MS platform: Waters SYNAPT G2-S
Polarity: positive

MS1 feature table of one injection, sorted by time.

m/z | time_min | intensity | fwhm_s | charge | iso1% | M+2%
311.147 | 3.43 | 6.3e2 | 5 | - | - | -
130.066 | 3.45 | 4.0e3 | 4 | - | - | -
460.211 | 3.45 | 2.3e3 | 4 | - | - | -
193.086 | 3.45 | 2.0e3 | 4 | - | - | -
176.071 | 3.45 | 1.1e3 | 4 | - | - | -
287.060 | 3.45 | 7.9e2 | 4 | - | - | -
197.117 | 3.45 | 6.7e2 | 10 | - | - | -
165.091 | 3.45 | 6.4e2 | 5 | - | - | -
151.076 | 3.45 | 6.1e2 | 6 | - | - | -
290.102 | 3.45 | 5.3e2 | 6 | - | - | -
407.165 | 3.45 | 4.7e2 | 3 | - | - | -
238.106 | 3.47 | 4.2e3 | 4 | - | - | -
141.091 | 3.47 | 2.5e3 | 4 | - | - | -
315.123 | 3.47 | 1.6e3 | 7 | - | - | -
170.118 | 3.47 | 1.5e3 | 4 | 1 | 19 | -
513.136 | 3.47 | 1.5e3 | 5 | - | - | -
216.123 | 3.47 | 1.4e3 | 4 | - | - | -
198.113 | 3.47 | 1.4e3 | 5 | - | - | -
300.114 | 3.47 | 9.9e2 | 6 | - | - | -
282.181 | 3.47 | 8.2e2 | 6 | - | - | -
191.144 | 3.47 | 8.0e2 | 6 | - | - | -
286.087 | 3.47 | 4.7e2 | 7 | - | - | -
303.090 | 3.47 | 4.1e2 | 5 | - | - | -
353.034 | 3.47 | 4.0e2 | 12 | - | - | -
508.181 | 3.48 | 4.3e3 | 5 | - | - | -
229.123 | 3.48 | 1.7e3 | 5 | - | - | -
247.133 | 3.48 | 1.6e3 | 5 | - | - | -
551.189 | 3.48 | 1.1e3 | 3 | - | - | -
219.138 | 3.48 | 9.7e2 | 6 | - | - | -
297.112 | 3.48 | 9.1e2 | 6 | - | - | -
358.222 | 3.48 | 6.9e2 | 7 | - | - | -
335.109 | 3.48 | 6.1e2 | 3 | - | - | -
201.127 | 3.48 | 5.4e2 | 6 | - | - | -
205.122 | 3.48 | 5.2e2 | 6 | - | - | -
241.043 | 3.48 | 4.9e2 | 8 | - | - | -
218.079 | 3.50 | 3.9e3 | 5 | - | - | -
235.133 | 3.50 | 2.2e3 | 5 | - | - | -
275.126 | 3.50 | 1.9e3 | 7 | - | - | -
360.065 | 3.50 | 1.7e3 | 4 | - | - | -
382.047 | 3.50 | 1.4e3 | 4 | - | - | -
106.065 | 3.50 | 1.0e3 | 5 | - | - | -
285.034 | 3.50 | 6.9e2 | 6 | - | - | -
329.062 | 3.50 | 5.3e2 | 12 | - | - | -
234.149 | 3.53 | 5.6e3 | 5 | 1 | 12 | -
233.141 | 3.53 | 4.2e3 | 5 | - | - | -
209.117 | 3.53 | 3.2e3 | 5 | 1 | 12 | -
173.084 | 3.53 | 3.0e3 | 5 | - | - | -
172.076 | 3.53 | 2.2e3 | 5 | - | - | -
186.092 | 3.53 | 1.9e3 | 6 | - | - | -
195.100 | 3.53 | 1.5e3 | 5 | - | - | -
218.118 | 3.53 | 1.4e3 | 5 | - | - | -
147.044 | 3.53 | 1.2e3 | 5 | - | - | -
411.161 | 3.53 | 1.1e3 | 12 | - | - | -
188.107 | 3.53 | 1.1e3 | 5 | - | - | -
144.081 | 3.53 | 1.1e3 | 6 | - | - | -
250.179 | 3.53 | 9.8e2 | 5 | - | - | -
204.138 | 3.53 | 8.8e2 | 5 | - | - | -
262.111 | 3.53 | 8.2e2 | 6 | - | - | -
377.000 | 3.53 | 8.1e2 | 6 | - | - | -
139.039 | 3.53 | 7.6e2 | 11 | - | - | -
233.081 | 3.53 | 6.6e2 | 5 | - | - | -
142.068 | 3.53 | 5.9e2 | 5 | - | - | -
181.086 | 3.53 | 5.7e2 | 5 | - | - | -
157.089 | 3.53 | 4.8e2 | 5 | - | - | -
162.022 | 3.55 | 1.8e3 | 5 | - | - | -
385.183 | 3.55 | 1.3e3 | 6 | - | - | -
356.243 | 3.55 | 1.1e3 | 3 | - | - | -
147.117 | 3.55 | 7.4e2 | 8 | - | - | -
413.140 | 3.55 | 6.7e2 | 6 | - | - | -
215.128 | 3.55 | 5.7e2 | 5 | - | - | -
109.102 | 3.55 | 4.7e2 | 6 | - | - | -
354.137 | 3.56 | 1.7e3 | 6 | 1 | 26 | -
519.113 | 3.58 | 4.3e3 | 4 | 1 | 31 | -
133.102 | 3.58 | 4.2e3 | 5 | - | - | -
211.170 | 3.58 | 3.7e3 | 4 | 1 | 15 | -
193.159 | 3.58 | 3.5e3 | 4 | - | - | -
425.151 | 3.58 | 3.2e3 | 4 | - | - | -
387.202 | 3.58 | 2.1e3 | 4 | - | - | -
256.154 | 3.58 | 2.0e3 | 4 | - | - | -
369.192 | 3.58 | 2.0e3 | 4 | - | - | -
119.086 | 3.58 | 1.9e3 | 5 | - | - | -
278.136 | 3.58 | 1.4e3 | 4 | - | - | -
383.168 | 3.58 | 1.3e3 | 4 | - | - | -
440.113 | 3.58 | 1.0e3 | 4 | - | - | -
404.227 | 3.58 | 9.3e2 | 4 | - | - | -
393.210 | 3.58 | 8.6e2 | 4 | - | - | -
441.120 | 3.58 | 8.2e2 | 5 | - | - | -
238.144 | 3.58 | 7.7e2 | 4 | - | - | -
105.070 | 3.58 | 7.5e2 | 6 | - | - | -
233.153 | 3.58 | 7.1e2 | 7 | - | - | -
213.079 | 3.58 | 6.9e2 | 3 | - | - | -
431.166 | 3.58 | 6.4e2 | 5 | - | - | -
145.102 | 3.58 | 6.0e2 | 10 | - | - | -
181.123 | 3.58 | 5.4e2 | 5 | - | - | -
485.182 | 3.58 | 5.2e2 | 4 | - | - | -
269.137 | 3.58 | 3.9e2 | 14 | - | - | -
271.060 | 3.60 | 1.6e3 | 6 | - | - | -
135.118 | 3.60 | 8.2e2 | 5 | - | - | -
107.086 | 3.60 | 7.0e2 | 6 | - | - | -
144.035 | 3.60 | 6.6e2 | 14 | - | - | -
